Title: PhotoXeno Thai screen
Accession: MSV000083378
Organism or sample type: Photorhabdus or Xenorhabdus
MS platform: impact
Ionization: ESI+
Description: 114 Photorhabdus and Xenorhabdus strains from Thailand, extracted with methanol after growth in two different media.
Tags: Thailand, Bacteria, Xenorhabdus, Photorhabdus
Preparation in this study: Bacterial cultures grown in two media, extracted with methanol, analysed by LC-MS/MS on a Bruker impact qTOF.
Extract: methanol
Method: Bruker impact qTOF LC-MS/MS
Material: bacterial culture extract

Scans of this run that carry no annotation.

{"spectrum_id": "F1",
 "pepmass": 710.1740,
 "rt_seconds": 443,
 "mz": [133.0852, 177.1123, 102.0659, 124.0794, 221.1383, 199.1251, 146.0928, 155.0976, 265.1643, 188.1027],
 "rel": [999, 670, 438, 340, 336, 235, 216, 164, 154, 140]}

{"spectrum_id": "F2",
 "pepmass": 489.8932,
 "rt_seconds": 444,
 "mz": [100.1106, 340.2592, 156.1012, 354.2748, 128.1060, 227.1754, 368.2902, 489.8937, 341.2619, 199.1801],
 "rel": [999, 443, 428, 409, 232, 172, 142, 121, 110, 106]}

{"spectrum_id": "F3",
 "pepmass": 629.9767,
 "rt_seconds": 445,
 "mz": [133.0852, 177.1121, 124.0797, 102.0661, 146.0931, 155.0983, 221.1382, 199.1253, 168.1067, 265.1641],
 "rel": [999, 622, 510, 398, 384, 318, 301, 235, 202, 159]}

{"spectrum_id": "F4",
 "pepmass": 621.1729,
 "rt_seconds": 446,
 "mz": [133.0850, 177.1120, 124.0796, 102.0661, 146.0932, 155.0980, 221.1382, 199.1253, 166.0900, 168.1067],
 "rel": [999, 616, 504, 406, 339, 327, 278, 213, 194, 174]}

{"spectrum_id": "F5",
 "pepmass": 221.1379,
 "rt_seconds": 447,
 "mz": [191.0856, 105.0686, 192.0885, 95.0821, 115.0527, 190.0775, 105.0309, 106.0713, 114.0901, 96.0803],
 "rel": [999, 831, 332, 316, 300, 300, 204, 192, 184, 156]}

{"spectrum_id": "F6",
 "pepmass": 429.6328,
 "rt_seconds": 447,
 "mz": [414.9694, 129.1010, 418.9678, 427.1587, 309.2466, 133.0853, 415.3013, 414.2964, 416.8450, 100.1106],
 "rel": [999, 570, 483, 441, 407, 395, 377, 373, 357, 352]}

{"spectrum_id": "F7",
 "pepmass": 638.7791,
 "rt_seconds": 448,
 "mz": [133.0852, 177.1124, 124.0796, 102.0661, 155.0984, 146.0929, 221.1381, 199.1253, 168.1064, 265.1639],
 "rel": [999, 551, 503, 425, 355, 336, 295, 203, 162, 139]}

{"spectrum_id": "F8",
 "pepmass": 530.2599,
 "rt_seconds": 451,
 "mz": [100.1109, 133.0854, 102.0661, 129.1017, 124.0798, 155.0692, 294.1232, 340.2596, 156.1017, 354.2760],
 "rel": [999, 841, 599, 568, 472, 357, 347, 290, 290, 255]}

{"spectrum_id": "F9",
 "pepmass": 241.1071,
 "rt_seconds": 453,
 "mz": [105.0683, 106.0717, 103.0534, 129.1009, 143.0000, 120.0805, 154.0755, 109.1019, 98.9719, 122.0953],
 "rel": [999, 110, 109, 67, 45, 39, 36, 32, 30, 27]}

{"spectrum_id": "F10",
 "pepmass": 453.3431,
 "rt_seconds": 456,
 "mz": [100.1106, 210.1486, 340.2594, 453.3443, 196.1331, 213.1600, 185.1644, 341.2625, 227.1765, 211.1514],
 "rel": [999, 449, 440, 236, 141, 133, 110, 78, 62, 58]}

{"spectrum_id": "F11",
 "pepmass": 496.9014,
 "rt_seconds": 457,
 "mz": [100.1106, 354.2751, 156.1013, 128.1061, 368.2906, 227.1752, 355.2776, 496.9019, 199.1805, 283.2012],
 "rel": [999, 562, 384, 202, 185, 124, 120, 118, 117, 102]}

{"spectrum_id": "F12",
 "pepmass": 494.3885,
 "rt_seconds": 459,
 "mz": [100.1107, 354.2747, 156.1013, 128.1060, 368.2908, 227.1755, 355.2775, 199.1804, 283.2018, 492.3419],
 "rel": [999, 622, 347, 203, 196, 139, 137, 132, 112, 112]}

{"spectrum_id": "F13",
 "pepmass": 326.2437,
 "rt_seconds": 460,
 "mz": [185.1650, 298.1306, 238.1099, 268.1201, 114.0893, 100.0746, 191.0849, 213.1598, 219.0793, 115.0536],
 "rel": [999, 718, 458, 440, 440, 427, 399, 376, 260, 230]}

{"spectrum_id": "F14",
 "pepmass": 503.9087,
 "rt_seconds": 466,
 "mz": [100.1106, 368.2902, 156.1012, 241.1908, 128.1060, 503.9086, 369.2932, 213.1959, 283.2013, 383.8170],
 "rel": [999, 612, 293, 163, 154, 145, 123, 118, 85, 75]}

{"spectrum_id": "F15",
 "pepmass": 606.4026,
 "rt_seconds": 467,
 "mz": [142.0855, 133.0854, 102.0661, 358.2159, 372.2306, 114.0901, 124.0796, 118.0675, 217.1369, 485.3152],
 "rel": [999, 739, 719, 623, 620, 617, 527, 448, 421, 398]}

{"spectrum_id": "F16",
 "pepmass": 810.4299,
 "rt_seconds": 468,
 "mz": [810.4319, 133.0848, 697.3514, 177.1124, 124.0796, 102.0663, 144.0761, 146.0933, 698.3561, 166.0894],
 "rel": [999, 242, 140, 109, 108, 79, 73, 63, 48, 43]}

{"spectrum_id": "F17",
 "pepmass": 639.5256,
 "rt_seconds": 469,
 "mz": [133.0852, 102.0663, 124.0796, 177.1122, 146.0931, 144.0760, 155.0984, 166.0905, 221.1379, 188.1039],
 "rel": [999, 759, 554, 384, 273, 219, 188, 135, 134, 124]}

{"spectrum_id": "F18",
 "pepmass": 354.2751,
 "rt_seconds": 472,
 "mz": [100.1106, 199.1797, 118.0672, 114.0895, 129.1007, 159.0926, 130.0637, 101.1141, 227.1762, 105.0677],
 "rel": [999, 113, 79, 64, 56, 51, 49, 44, 37, 24]}

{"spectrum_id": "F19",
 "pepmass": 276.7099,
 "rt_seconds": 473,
 "mz": [150.1289, 220.0885, 114.0899, 185.1642, 213.1598, 196.1331, 192.0930, 182.1174, 205.1011, 142.0846],
 "rel": [999, 779, 621, 574, 455, 298, 184, 141, 140, 134]}

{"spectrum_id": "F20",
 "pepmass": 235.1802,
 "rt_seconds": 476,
 "mz": [207.0796, 105.0687, 208.0890, 179.0849, 178.0783, 131.0491, 191.0870, 165.0690, 113.9619, 115.0517],
 "rel": [999, 672, 389, 197, 134, 132, 101, 100, 97, 82]}

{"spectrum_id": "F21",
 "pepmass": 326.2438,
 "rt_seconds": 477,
 "mz": [185.1645, 114.0901, 100.0741, 213.1594, 129.1013, 100.1108, 326.2438, 95.0835, 236.0834, 101.0771],
 "rel": [999, 520, 360, 309, 270, 148, 86, 78, 76, 72]}

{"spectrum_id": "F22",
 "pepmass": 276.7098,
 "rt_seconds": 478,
 "mz": [220.0877, 150.1288, 185.1649, 114.0900, 213.1591, 192.0932, 196.1322, 203.0865, 105.0686, 205.1009],
 "rel": [999, 799, 500, 448, 442, 275, 237, 197, 181, 152]}

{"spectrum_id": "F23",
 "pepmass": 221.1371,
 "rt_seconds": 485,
 "mz": [191.0847, 192.0894, 202.0791, 199.2257, 178.0767, 115.0520, 203.0863, 207.0787, 190.0770, 149.0227],
 "rel": [999, 505, 367, 319, 316, 310, 257, 257, 227, 208]}

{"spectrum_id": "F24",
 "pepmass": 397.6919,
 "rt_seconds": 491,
 "mz": [130.0640, 397.6927, 341.1484, 349.1183, 341.6517, 181.0282, 318.1458, 100.1108, 284.1154, 131.0682],
 "rel": [999, 374, 279, 135, 123, 119, 117, 111, 97, 93]}

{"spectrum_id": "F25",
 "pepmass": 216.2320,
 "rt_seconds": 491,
 "mz": [191.0858, 105.0684, 193.0968, 189.0712, 190.0796, 192.0893, 115.0542, 119.0840, 178.0772, 141.1017],
 "rel": [999, 456, 235, 226, 216, 183, 168, 159, 154, 149]}

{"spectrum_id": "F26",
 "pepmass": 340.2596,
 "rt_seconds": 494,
 "mz": [100.1108, 114.0903, 326.2435, 150.1292, 185.1648, 210.1488, 213.1594, 340.2594, 105.0686, 227.1753],
 "rel": [999, 309, 260, 199, 189, 161, 161, 125, 123, 98]}

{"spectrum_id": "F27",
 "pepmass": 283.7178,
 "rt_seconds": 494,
 "mz": [100.1105, 220.0882, 150.1290, 192.0927, 114.0906, 185.1644, 205.1012, 213.1588, 248.1076, 157.1380],
 "rel": [999, 938, 317, 299, 201, 179, 178, 172, 171, 140]}

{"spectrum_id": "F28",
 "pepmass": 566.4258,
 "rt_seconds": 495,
 "mz": [133.0852, 326.2438, 210.1489, 102.0661, 124.0799, 146.0933, 566.4264, 177.1124, 213.1595, 196.1337],
 "rel": [999, 952, 923, 920, 666, 342, 315, 305, 275, 206]}

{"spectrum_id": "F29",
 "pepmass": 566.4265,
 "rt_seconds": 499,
 "mz": [133.0851, 102.0661, 124.0797, 146.0932, 177.1119, 144.0761, 155.0993, 326.2442, 210.1492, 166.0903],
 "rel": [999, 798, 668, 318, 282, 176, 157, 155, 131, 119]}

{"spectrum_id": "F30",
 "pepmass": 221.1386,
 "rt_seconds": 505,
 "mz": [105.0686, 191.0841, 103.0528, 192.0926, 106.0723, 124.9403, 190.0750, 152.9669, 106.0367, 96.9956],
 "rel": [999, 994, 570, 460, 267, 199, 194, 178, 173, 167]}

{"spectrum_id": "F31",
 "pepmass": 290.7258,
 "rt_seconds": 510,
 "mz": [100.1109, 157.1370, 114.0897, 227.1747, 213.1595, 210.1495, 109.1004, 101.1129, 185.1653, 95.0852],
 "rel": [999, 228, 111, 110, 81, 73, 65, 61, 60, 57]}

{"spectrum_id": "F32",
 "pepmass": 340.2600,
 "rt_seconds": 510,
 "mz": [100.1108, 114.0899, 199.1812, 185.1647, 213.1597, 100.0727, 101.1142, 129.0994, 150.1303, 128.1059],
 "rel": [999, 219, 123, 99, 88, 59, 58, 57, 51, 45]}

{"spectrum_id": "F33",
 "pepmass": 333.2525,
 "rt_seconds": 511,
 "mz": [220.1676, 326.2430, 276.7105, 150.1288, 317.0737, 196.1334, 142.0857, 114.0902, 213.1598, 327.2458],
 "rel": [999, 836, 364, 321, 308, 291, 263, 246, 240, 163]}

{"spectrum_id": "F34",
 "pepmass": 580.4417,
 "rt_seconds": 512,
 "mz": [102.0664, 133.0854, 124.0798, 146.0932, 210.1490, 177.1125, 340.2595, 117.0894, 224.1646, 168.1069],
 "rel": [999, 999, 761, 391, 362, 347, 277, 155, 142, 138]}

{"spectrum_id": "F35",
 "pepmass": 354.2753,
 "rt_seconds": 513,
 "mz": [100.1107, 114.0902, 157.1374, 340.2592, 101.1143, 150.1291, 210.1483, 185.1645, 326.2437, 213.1598],
 "rel": [999, 116, 98, 85, 82, 79, 77, 74, 62, 61]}

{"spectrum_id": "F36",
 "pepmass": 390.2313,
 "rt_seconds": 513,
 "mz": [326.2435, 220.1675, 196.1330, 114.0901, 150.1287, 213.1594, 276.7098, 185.1647, 142.0856, 235.1803],
 "rel": [999, 690, 459, 361, 332, 332, 300, 258, 254, 231]}

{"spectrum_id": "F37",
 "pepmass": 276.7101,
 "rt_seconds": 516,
 "mz": [220.0882, 218.1900, 192.0938, 105.0691, 203.0854, 235.1116, 260.1997, 191.0874, 122.0951, 205.1018],
 "rel": [999, 376, 283, 159, 143, 133, 126, 110, 107, 97]}

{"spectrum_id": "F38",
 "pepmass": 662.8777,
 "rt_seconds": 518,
 "mz": [133.0852, 124.0797, 177.1119, 102.0661, 146.0931, 155.0984, 144.0762, 221.1387, 166.0897, 117.0901],
 "rel": [999, 609, 574, 524, 345, 215, 190, 182, 178, 171]}

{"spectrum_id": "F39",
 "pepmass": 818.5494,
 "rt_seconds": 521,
 "mz": [358.2159, 471.2993, 133.0849, 196.1330, 245.1331, 584.3820, 359.2174, 217.1369, 124.0791, 472.3023],
 "rel": [999, 519, 400, 232, 218, 189, 167, 157, 145, 133]}

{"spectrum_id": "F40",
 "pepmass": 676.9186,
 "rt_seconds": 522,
 "mz": [133.0854, 102.0664, 177.1124, 124.0798, 146.0928, 155.0986, 221.1384, 326.2447, 168.1076, 166.0903],
 "rel": [999, 573, 552, 504, 328, 266, 254, 210, 199, 173]}

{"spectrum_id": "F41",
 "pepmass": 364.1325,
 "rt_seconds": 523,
 "mz": [130.0646, 100.1114, 364.1328, 131.0681, 358.1100, 129.1010, 170.0620, 195.0612, 281.0993, 114.0907],
 "rel": [999, 141, 114, 97, 63, 60, 53, 49, 49, 47]}

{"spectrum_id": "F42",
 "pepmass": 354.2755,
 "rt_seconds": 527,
 "mz": [100.1107, 340.2605, 101.1138, 199.1808, 354.2755, 224.1643, 227.1754, 128.1062, 157.1371, 210.1484],
 "rel": [999, 64, 46, 42, 37, 36, 34, 34, 33, 32]}

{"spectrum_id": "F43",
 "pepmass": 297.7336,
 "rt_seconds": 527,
 "mz": [100.1105, 191.0859, 279.1010, 219.0787, 129.1013, 185.1651, 157.1390, 257.2459, 220.0834, 224.1624],
 "rel": [999, 341, 251, 186, 162, 155, 134, 124, 119, 104]}

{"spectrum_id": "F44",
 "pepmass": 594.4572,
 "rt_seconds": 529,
 "mz": [133.0852, 102.0663, 124.0797, 177.1124, 146.0930, 144.0760, 155.0979, 129.1011, 166.0899, 117.0903],
 "rel": [999, 771, 691, 385, 298, 167, 151, 130, 130, 106]}

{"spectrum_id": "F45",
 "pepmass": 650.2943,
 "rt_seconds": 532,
 "mz": [133.0851, 102.0663, 124.0798, 177.1122, 159.0917, 146.0929, 120.0793, 116.0698, 321.1599, 144.0766],
 "rel": [999, 643, 639, 391, 318, 304, 231, 215, 210, 194]}

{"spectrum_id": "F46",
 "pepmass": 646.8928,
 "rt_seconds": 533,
 "mz": [133.0852, 124.0800, 102.0663, 177.1122, 146.0930, 155.0984, 221.1382, 117.0900, 166.0902, 144.0758],
 "rel": [999, 520, 514, 502, 366, 235, 195, 175, 141, 140]}

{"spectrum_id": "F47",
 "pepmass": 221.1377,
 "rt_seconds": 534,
 "mz": [191.0861, 105.0685, 190.0780, 192.0906, 189.0689, 128.0269, 95.0474, 120.9527, 178.0757, 167.0806],
 "rel": [999, 488, 282, 282, 263, 113, 109, 109, 105, 98]}

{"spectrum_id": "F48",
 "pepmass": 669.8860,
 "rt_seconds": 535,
 "mz": [356.2177, 469.3018, 133.0852, 328.2234, 129.1012, 239.1391, 124.0794, 177.1122, 102.0663, 570.3290],
 "rel": [999, 549, 395, 372, 276, 249, 246, 231, 225, 220]}

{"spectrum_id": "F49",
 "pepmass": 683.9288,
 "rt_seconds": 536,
 "mz": [370.2335, 483.3175, 343.1973, 133.0851, 253.1542, 342.2382, 201.1228, 271.1653, 124.0799, 384.2497],
 "rel": [999, 639, 572, 529, 493, 361, 360, 336, 298, 289]}

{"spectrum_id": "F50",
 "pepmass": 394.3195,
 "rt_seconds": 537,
 "mz": [100.1109, 309.1306, 281.0994, 223.0936, 195.0630, 368.2908, 248.1983, 394.3195, 224.1639, 101.1134],
 "rel": [999, 554, 310, 310, 233, 218, 194, 157, 106, 104]}

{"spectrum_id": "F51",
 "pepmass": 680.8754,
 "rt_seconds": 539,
 "mz": [133.0853, 370.2336, 483.3174, 177.1124, 343.1971, 102.0663, 124.0795, 117.0900, 146.0931, 342.2386],
 "rel": [999, 908, 605, 532, 531, 523, 479, 362, 333, 304]}

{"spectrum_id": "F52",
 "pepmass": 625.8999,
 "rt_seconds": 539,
 "mz": [133.0851, 102.0664, 124.0796, 177.1124, 146.0934, 117.0903, 166.0906, 155.0986, 256.2637, 144.0765],
 "rel": [999, 692, 535, 469, 301, 263, 174, 156, 150, 146]}

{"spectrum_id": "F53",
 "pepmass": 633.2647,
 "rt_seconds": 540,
 "mz": [133.0852, 102.0664, 124.0796, 177.1126, 117.0900, 146.0931, 246.1452, 144.0762, 633.2684, 155.0983],
 "rel": [999, 697, 503, 343, 245, 221, 179, 174, 159, 145]}

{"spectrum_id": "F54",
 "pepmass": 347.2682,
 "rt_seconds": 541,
 "mz": [100.1112, 227.1752, 340.2589, 290.7261, 210.1501, 157.1379, 114.0901, 291.2258, 142.0860, 326.2479],
 "rel": [999, 498, 304, 187, 179, 168, 145, 130, 129, 102]}

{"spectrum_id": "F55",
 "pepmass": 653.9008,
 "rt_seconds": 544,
 "mz": [133.0852, 177.1120, 124.0795, 102.0662, 146.0931, 221.1386, 117.0899, 155.0989, 166.0899, 168.1071],
 "rel": [999, 540, 535, 496, 313, 210, 208, 200, 173, 173]}

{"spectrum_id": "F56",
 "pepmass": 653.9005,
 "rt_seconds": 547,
 "mz": [133.0852, 342.2019, 455.2859, 124.0799, 356.2178, 102.0663, 314.2069, 177.1121, 146.0929, 155.0978],
 "rel": [999, 986, 798, 544, 540, 505, 499, 484, 367, 257]}

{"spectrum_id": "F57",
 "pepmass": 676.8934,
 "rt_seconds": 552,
 "mz": [370.2331, 483.3174, 342.2384, 133.0851, 253.1546, 117.0900, 143.1171, 177.1123, 371.2358, 102.0663],
 "rel": [999, 494, 447, 409, 271, 243, 219, 216, 206, 200]}

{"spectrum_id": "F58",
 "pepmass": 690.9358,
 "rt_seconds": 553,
 "mz": [384.2489, 133.0851, 343.1971, 497.3316, 117.0905, 356.2538, 177.1122, 102.0664, 124.0802, 146.0932],
 "rel": [999, 970, 717, 692, 460, 431, 418, 408, 392, 378]}

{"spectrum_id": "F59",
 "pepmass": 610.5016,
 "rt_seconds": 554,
 "mz": [133.0853, 610.5032, 102.0661, 124.0800, 177.1118, 146.0935, 117.0900, 144.0764, 129.1014, 166.0902],
 "rel": [999, 766, 733, 572, 353, 311, 282, 199, 145, 144]}

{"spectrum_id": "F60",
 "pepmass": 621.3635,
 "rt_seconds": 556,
 "mz": [133.0852, 124.0797, 177.1122, 102.0663, 146.0931, 117.0898, 155.0983, 99.0791, 166.0901, 221.1375],
 "rel": [999, 578, 521, 497, 390, 222, 186, 153, 148, 146]}

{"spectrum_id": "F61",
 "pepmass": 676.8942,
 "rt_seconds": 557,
 "mz": [370.2333, 133.0852, 253.1543, 124.0796, 177.1121, 483.3170, 102.0662, 271.1651, 342.2383, 146.0932],
 "rel": [999, 850, 641, 452, 446, 430, 421, 385, 276, 270]}

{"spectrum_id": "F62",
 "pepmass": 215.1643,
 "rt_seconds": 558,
 "mz": [191.0853, 105.0327, 150.9850, 103.0523, 105.0685, 165.0703, 179.0833, 152.9853, 160.9810, 132.9732],
 "rel": [999, 805, 657, 525, 491, 440, 411, 371, 371, 365]}

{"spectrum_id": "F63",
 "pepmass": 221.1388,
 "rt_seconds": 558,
 "mz": [105.0321, 191.0859, 150.9839, 178.0779, 105.0689, 132.9729, 202.0777, 106.0353, 178.9906, 115.0524],
 "rel": [999, 229, 198, 192, 154, 138, 125, 114, 114, 109]}

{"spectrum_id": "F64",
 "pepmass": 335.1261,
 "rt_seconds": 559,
 "mz": [335.1263, 105.0688, 95.0834, 200.2017, 215.0647, 232.0841, 269.0744, 100.0748, 151.1133, 220.0847],
 "rel": [999, 161, 130, 117, 95, 86, 84, 82, 79, 77]}

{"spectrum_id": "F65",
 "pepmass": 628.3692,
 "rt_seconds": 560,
 "mz": [133.0853, 177.1121, 124.0797, 102.0662, 146.0930, 117.0898, 155.0982, 221.1387, 168.1067, 144.0767],
 "rel": [999, 591, 559, 525, 380, 220, 206, 187, 164, 163]}

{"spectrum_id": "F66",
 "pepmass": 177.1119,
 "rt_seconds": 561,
 "mz": [128.0611, 152.0577, 103.0538, 148.1154, 155.0613, 134.0753, 127.9397, 120.0221, 121.0736, 157.0784],
 "rel": [999, 694, 555, 555, 555, 541, 472, 458, 458, 458]}

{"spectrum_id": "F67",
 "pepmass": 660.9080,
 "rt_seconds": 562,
 "mz": [356.2181, 133.0851, 469.3019, 177.1120, 124.0796, 102.0661, 146.0933, 561.3502, 342.2025, 328.2228],
 "rel": [999, 925, 585, 575, 574, 566, 390, 308, 303, 295]}

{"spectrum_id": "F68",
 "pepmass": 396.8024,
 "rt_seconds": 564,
 "mz": [220.1678, 276.7117, 326.2447, 142.0855, 340.2586, 114.0901, 333.2528, 100.1102, 185.1665, 393.2928],
 "rel": [999, 787, 779, 626, 602, 482, 435, 405, 347, 332]}

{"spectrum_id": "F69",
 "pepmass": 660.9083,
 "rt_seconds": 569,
 "mz": [356.2177, 469.3016, 328.2229, 239.1391, 129.1014, 561.3505, 200.1281, 357.2208, 470.3045, 329.1818],
 "rel": [999, 506, 384, 274, 269, 201, 196, 171, 131, 128]}

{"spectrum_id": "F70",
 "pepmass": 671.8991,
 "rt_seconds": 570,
 "mz": [339.1223, 671.9001, 356.2176, 265.0858, 293.0807, 133.0851, 469.3019, 572.3409, 124.0796, 328.2227],
 "rel": [999, 891, 779, 681, 664, 502, 377, 336, 322, 272]}

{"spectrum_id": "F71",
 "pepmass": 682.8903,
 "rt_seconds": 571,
 "mz": [682.8920, 679.8839, 133.0851, 680.3853, 384.2489, 680.8870, 177.1120, 253.1543, 124.0798, 497.3329],
 "rel": [999, 311, 237, 226, 189, 113, 109, 104, 103, 100]}

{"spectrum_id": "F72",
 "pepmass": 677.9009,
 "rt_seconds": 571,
 "mz": [133.0851, 339.1222, 293.0808, 177.1116, 124.0796, 102.0662, 265.0859, 356.2180, 146.0933, 117.0898],
 "rel": [999, 886, 549, 547, 523, 516, 449, 436, 301, 272]}

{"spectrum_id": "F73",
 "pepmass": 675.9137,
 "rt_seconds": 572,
 "mz": [133.0849, 124.0796, 177.1127, 102.0662, 356.2178, 146.0932, 671.8992, 469.3019, 117.0902, 155.0984],
 "rel": [999, 496, 461, 440, 409, 321, 242, 234, 225, 205]}

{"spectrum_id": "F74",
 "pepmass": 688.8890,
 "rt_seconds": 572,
 "mz": [133.0854, 384.2492, 177.1120, 253.1545, 124.0797, 102.0663, 146.0931, 117.0901, 385.2517, 356.2542],
 "rel": [999, 611, 567, 539, 483, 451, 318, 302, 273, 243]}

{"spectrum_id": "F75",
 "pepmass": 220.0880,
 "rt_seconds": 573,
 "mz": [191.0854, 192.0915, 189.0698, 190.0770, 165.0697, 193.0961, 220.0875, 115.0533],
 "rel": [999, 328, 153, 134, 107, 43, 22, 21]}

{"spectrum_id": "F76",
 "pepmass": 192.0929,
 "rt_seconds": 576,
 "mz": [192.0918, 189.0697, 190.0766, 165.0697, 166.0729, 115.0533, 152.0613, 176.0620, 164.0613, 188.0613],
 "rel": [999, 870, 503, 457, 65, 63, 52, 28, 24, 21]}

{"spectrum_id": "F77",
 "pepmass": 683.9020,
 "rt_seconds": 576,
 "mz": [384.2488, 497.3325, 267.1700, 253.1548, 679.8835, 356.2533, 680.3848, 271.1652, 285.1809, 385.2519],
 "rel": [999, 517, 425, 403, 379, 309, 309, 251, 239, 190]}

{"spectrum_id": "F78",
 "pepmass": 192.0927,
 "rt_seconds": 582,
 "mz": [192.0912, 189.0695, 165.0698, 190.0768, 135.0434, 115.0535, 107.0493, 98.0569, 142.0394, 152.0612],
 "rel": [999, 789, 504, 499, 133, 117, 85, 71, 58, 58]}

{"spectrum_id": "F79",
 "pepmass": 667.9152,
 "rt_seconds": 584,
 "mz": [133.0850, 370.2337, 124.0796, 177.1122, 102.0663, 253.1546, 146.0927, 271.1656, 483.3168, 155.0983],
 "rel": [999, 621, 574, 511, 499, 408, 345, 258, 250, 220]}

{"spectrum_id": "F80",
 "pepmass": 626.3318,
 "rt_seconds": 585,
 "mz": [626.3333, 133.0849, 102.0660, 124.0797, 177.1118, 146.0928, 117.0899, 155.0982, 166.0899, 144.0761],
 "rel": [999, 490, 347, 284, 177, 136, 98, 85, 70, 70]}

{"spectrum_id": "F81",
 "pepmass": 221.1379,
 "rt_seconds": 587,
 "mz": [191.0854, 192.0915, 189.0696, 190.0772, 165.0701, 203.0841, 202.0772, 193.0975, 142.0407, 105.0692],
 "rel": [999, 399, 115, 115, 101, 76, 57, 55, 49, 48]}

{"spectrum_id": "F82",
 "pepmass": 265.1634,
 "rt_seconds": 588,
 "mz": [192.0934, 191.0855, 220.0849, 183.0912, 95.0844, 203.0832, 105.0682, 204.0933, 202.0775, 193.0952],
 "rel": [999, 648, 350, 314, 288, 223, 218, 182, 168, 151]}

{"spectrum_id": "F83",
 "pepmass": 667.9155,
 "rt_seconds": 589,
 "mz": [370.2332, 483.3163, 342.2382, 133.0852, 371.2359, 484.3199, 143.1172, 253.1546, 568.3582, 329.1819],
 "rel": [999, 554, 419, 216, 208, 166, 164, 139, 130, 130]}

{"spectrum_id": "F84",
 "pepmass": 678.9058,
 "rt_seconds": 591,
 "mz": [133.0849, 678.9052, 102.0662, 177.1121, 370.2342, 124.0797, 117.0899, 146.0931, 483.3178, 342.2383],
 "rel": [999, 743, 551, 530, 528, 519, 321, 300, 268, 231]}

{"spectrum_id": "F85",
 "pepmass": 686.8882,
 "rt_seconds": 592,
 "mz": [686.8913, 133.0851, 124.0797, 102.0664, 177.1125, 398.2644, 267.1712, 146.0928, 117.0900, 221.1380],
 "rel": [999, 714, 408, 361, 313, 232, 221, 216, 181, 170]}

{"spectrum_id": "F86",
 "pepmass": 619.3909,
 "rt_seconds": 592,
 "mz": [133.0852, 370.2336, 124.0796, 177.1117, 102.0663, 146.0931, 342.2383, 483.3185, 117.0903, 232.1292],
 "rel": [999, 872, 622, 596, 594, 415, 406, 398, 288, 283]}

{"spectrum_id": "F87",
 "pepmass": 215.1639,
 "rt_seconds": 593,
 "mz": [191.0852, 192.0943, 189.0705, 165.0701, 190.0792, 115.0525, 142.0404, 114.0895, 198.2214, 130.0717],
 "rel": [999, 561, 388, 155, 123, 88, 86, 85, 83, 79]}

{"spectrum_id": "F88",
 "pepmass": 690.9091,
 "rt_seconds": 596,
 "mz": [133.0850, 124.0797, 177.1123, 398.2648, 267.1700, 102.0663, 686.8920, 146.0930, 117.0901, 511.3495],
 "rel": [999, 503, 482, 415, 384, 379, 313, 308, 276, 236]}

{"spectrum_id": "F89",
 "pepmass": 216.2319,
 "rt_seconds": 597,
 "mz": [191.0850, 192.0912, 189.0684, 165.0720, 190.0782, 142.0413, 114.0457, 202.0785, 144.0103, 143.0463],
 "rel": [999, 296, 165, 146, 124, 97, 82, 74, 56, 48]}

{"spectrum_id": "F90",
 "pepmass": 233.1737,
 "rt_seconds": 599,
 "mz": [202.0788, 191.0845, 203.0845, 192.0930, 126.9672, 116.9704, 220.0890, 128.9625, 142.0402, 189.0563],
 "rel": [999, 910, 589, 562, 513, 446, 437, 334, 263, 210]}

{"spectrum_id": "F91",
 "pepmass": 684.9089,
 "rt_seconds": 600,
 "mz": [133.0852, 370.2333, 253.1546, 124.0797, 102.0661, 177.1122, 271.1653, 483.3175, 117.0899, 146.0927],
 "rel": [999, 881, 754, 583, 526, 495, 449, 391, 307, 304]}

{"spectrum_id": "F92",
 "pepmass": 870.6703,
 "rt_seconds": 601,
 "mz": [368.2904, 100.1106, 495.3896, 133.0851, 224.1649, 369.2928, 241.1908, 177.1122, 496.3928, 622.4886],
 "rel": [999, 678, 328, 245, 236, 199, 137, 136, 134, 124]}

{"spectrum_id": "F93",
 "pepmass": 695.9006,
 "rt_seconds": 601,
 "mz": [133.0851, 124.0798, 177.1118, 102.0662, 146.0930, 117.0899, 221.1384, 155.0989, 695.8917, 166.0898],
 "rel": [999, 495, 443, 393, 310, 286, 235, 217, 170, 158]}

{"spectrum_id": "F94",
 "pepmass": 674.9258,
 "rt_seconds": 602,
 "mz": [133.0851, 102.0662, 124.0796, 177.1119, 146.0931, 117.0898, 144.0761, 166.0894, 155.0986, 253.1547],
 "rel": [999, 638, 581, 400, 226, 223, 203, 149, 141, 136]}

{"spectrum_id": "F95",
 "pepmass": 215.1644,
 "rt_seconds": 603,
 "mz": [191.0855, 192.0931, 189.0705, 115.0538, 192.7787, 190.0769, 142.0408, 203.0849, 205.1008, 202.0760],
 "rel": [999, 434, 245, 198, 169, 148, 143, 126, 120, 91]}

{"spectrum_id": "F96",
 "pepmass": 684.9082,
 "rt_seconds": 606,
 "mz": [133.0850, 102.0661, 370.2333, 124.0798, 177.1117, 253.1546, 146.0932, 117.0897, 271.1655, 155.0988],
 "rel": [999, 508, 495, 479, 456, 429, 383, 288, 256, 247]}

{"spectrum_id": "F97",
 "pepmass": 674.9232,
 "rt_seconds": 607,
 "mz": [384.2491, 133.0852, 497.3331, 102.0663, 253.1545, 124.0797, 177.1121, 356.2532, 370.2338, 143.1171],
 "rel": [999, 933, 555, 509, 465, 463, 433, 425, 405, 396]}

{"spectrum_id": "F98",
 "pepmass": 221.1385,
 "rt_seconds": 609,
 "mz": [191.0847, 192.0906, 189.0704, 188.0529, 190.0790, 105.0697, 165.0704, 193.0993, 203.0848, 202.0761],
 "rel": [999, 338, 197, 152, 138, 106, 106, 95, 86, 85]}

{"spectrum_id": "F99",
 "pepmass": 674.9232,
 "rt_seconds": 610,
 "mz": [384.2487, 133.0853, 497.3329, 356.2540, 102.0663, 124.0797, 177.1122, 143.1171, 253.1546, 568.3579],
 "rel": [999, 668, 570, 418, 381, 376, 359, 313, 305, 287]}

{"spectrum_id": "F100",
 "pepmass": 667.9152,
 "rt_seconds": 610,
 "mz": [370.2334, 133.0852, 253.1544, 124.0799, 483.3168, 271.1652, 102.0662, 177.1120, 342.2384, 146.0931],
 "rel": [999, 755, 711, 507, 496, 473, 440, 412, 297, 292]}

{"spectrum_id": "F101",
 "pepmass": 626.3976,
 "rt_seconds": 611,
 "mz": [133.0851, 102.0661, 124.0797, 177.1121, 146.0932, 384.2488, 624.3521, 155.0985, 117.0900, 168.1067],
 "rel": [999, 662, 647, 510, 329, 299, 267, 240, 184, 177]}

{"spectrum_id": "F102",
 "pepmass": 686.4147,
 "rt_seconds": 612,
 "mz": [133.0852, 177.1121, 124.0797, 102.0664, 146.0932, 117.0901, 155.0982, 221.1376, 168.1068, 199.1246],
 "rel": [999, 521, 501, 476, 345, 259, 224, 189, 178, 151]}

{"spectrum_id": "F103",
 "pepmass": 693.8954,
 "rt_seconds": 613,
 "mz": [133.0852, 124.0795, 102.0663, 177.1122, 146.0928, 155.0989, 117.0898, 221.1380, 168.1069, 199.1250],
 "rel": [999, 547, 478, 477, 369, 265, 241, 199, 172, 160]}

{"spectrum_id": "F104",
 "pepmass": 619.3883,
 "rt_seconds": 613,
 "mz": [133.0852, 102.0663, 124.0798, 253.1546, 177.1115, 146.0930, 370.2340, 117.0902, 271.1644, 155.0990],
 "rel": [999, 819, 631, 398, 380, 349, 214, 187, 180, 174]}

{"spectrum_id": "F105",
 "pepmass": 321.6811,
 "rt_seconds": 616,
 "mz": [304.6890, 305.1888, 321.6819, 313.6913, 314.1913, 179.1037, 295.6802, 247.1321, 305.6831, 314.6998],
 "rel": [999, 763, 757, 630, 509, 477, 471, 356, 356, 344]}

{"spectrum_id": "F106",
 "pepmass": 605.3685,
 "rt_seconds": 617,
 "mz": [133.0852, 102.0664, 124.0798, 177.1124, 146.0934, 117.0903, 155.0985, 168.1073, 221.1393, 144.0758],
 "rel": [999, 626, 613, 467, 374, 261, 239, 185, 163, 153]}

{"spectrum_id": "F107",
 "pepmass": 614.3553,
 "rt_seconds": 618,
 "mz": [133.0853, 102.0663, 124.0798, 177.1122, 146.0931, 117.0901, 155.0988, 610.3825, 99.0789, 115.0741],
 "rel": [999, 859, 637, 301, 295, 227, 161, 157, 130, 123]}

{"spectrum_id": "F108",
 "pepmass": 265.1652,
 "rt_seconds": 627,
 "mz": [191.0867, 192.0924, 183.0928, 105.0691, 220.0862, 221.0938, 95.0839, 184.0958, 261.1392, 109.1002],
 "rel": [999, 630, 414, 399, 377, 336, 328, 239, 194, 190]}

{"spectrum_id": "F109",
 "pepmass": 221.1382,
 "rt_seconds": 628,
 "mz": [191.0851, 192.0912, 190.0789, 105.0676, 189.0717, 178.0794, 186.0711, 137.9613, 202.0790, 120.0562],
 "rel": [999, 434, 176, 118, 101, 80, 75, 66, 63, 61]}

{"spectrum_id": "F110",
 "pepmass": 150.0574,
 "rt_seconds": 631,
 "mz": [103.0526, 105.9759, 104.0583, 105.0448, 105.0692, 96.0514, 98.0747, 112.9605, 121.0755, 110.0085],
 "rel": [999, 218, 158, 158, 153, 126, 109, 104, 104, 93]}

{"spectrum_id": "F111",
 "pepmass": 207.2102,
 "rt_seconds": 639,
 "mz": [98.0582, 202.0788, 203.0831, 189.0704, 155.0578, 127.0536, 105.0688, 142.0407, 115.9640, 205.1004],
 "rel": [999, 884, 792, 448, 379, 333, 316, 310, 299, 281]}

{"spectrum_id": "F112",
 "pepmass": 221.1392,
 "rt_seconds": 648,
 "mz": [191.0847, 192.0921, 105.0687, 103.0517, 165.0668, 193.0941, 219.0782, 105.0328, 130.0253, 203.0806],
 "rel": [999, 473, 339, 294, 228, 179, 179, 159, 159, 159]}

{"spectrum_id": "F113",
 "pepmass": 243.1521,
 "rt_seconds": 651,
 "mz": [105.0684, 120.0790, 103.0524, 106.0718, 98.0598, 154.0714, 110.9738, 96.0870, 131.0514, 229.0879],
 "rel": [999, 149, 131, 92, 46, 45, 33, 32, 31, 30]}

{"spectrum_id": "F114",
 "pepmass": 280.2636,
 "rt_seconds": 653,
 "mz": [192.0928, 220.0879, 191.0858, 203.0848, 221.0919, 202.0780, 95.0846, 205.1015, 193.0967, 235.1106],
 "rel": [999, 925, 617, 293, 232, 203, 161, 159, 145, 143]}

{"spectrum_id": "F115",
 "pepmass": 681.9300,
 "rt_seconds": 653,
 "mz": [133.0850, 124.0796, 102.0662, 177.1120, 146.0930, 117.0898, 155.0983, 221.1380, 168.1066, 199.1252],
 "rel": [999, 593, 540, 500, 328, 255, 222, 196, 172, 157]}

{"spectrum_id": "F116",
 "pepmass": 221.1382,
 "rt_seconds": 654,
 "mz": [191.0854, 192.0919, 105.0690, 189.0698, 115.0534, 190.0744, 118.9647, 103.0543, 126.0366, 128.9608],
 "rel": [999, 210, 200, 135, 102, 92, 86, 75, 71, 67]}

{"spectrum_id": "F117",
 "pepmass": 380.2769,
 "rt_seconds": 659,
 "mz": [380.2763, 267.1923, 132.1009, 268.1972, 154.0825, 212.0606, 170.0473, 140.0383, 230.0689, 354.2301],
 "rel": [999, 186, 36, 33, 29, 21, 20, 19, 16, 16]}

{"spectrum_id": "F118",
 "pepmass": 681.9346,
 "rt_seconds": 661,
 "mz": [133.0851, 124.0798, 102.0662, 177.1120, 146.0930, 117.0899, 155.0983, 221.1383, 380.2767, 168.1069],
 "rel": [999, 555, 549, 510, 361, 258, 245, 210, 182, 178]}
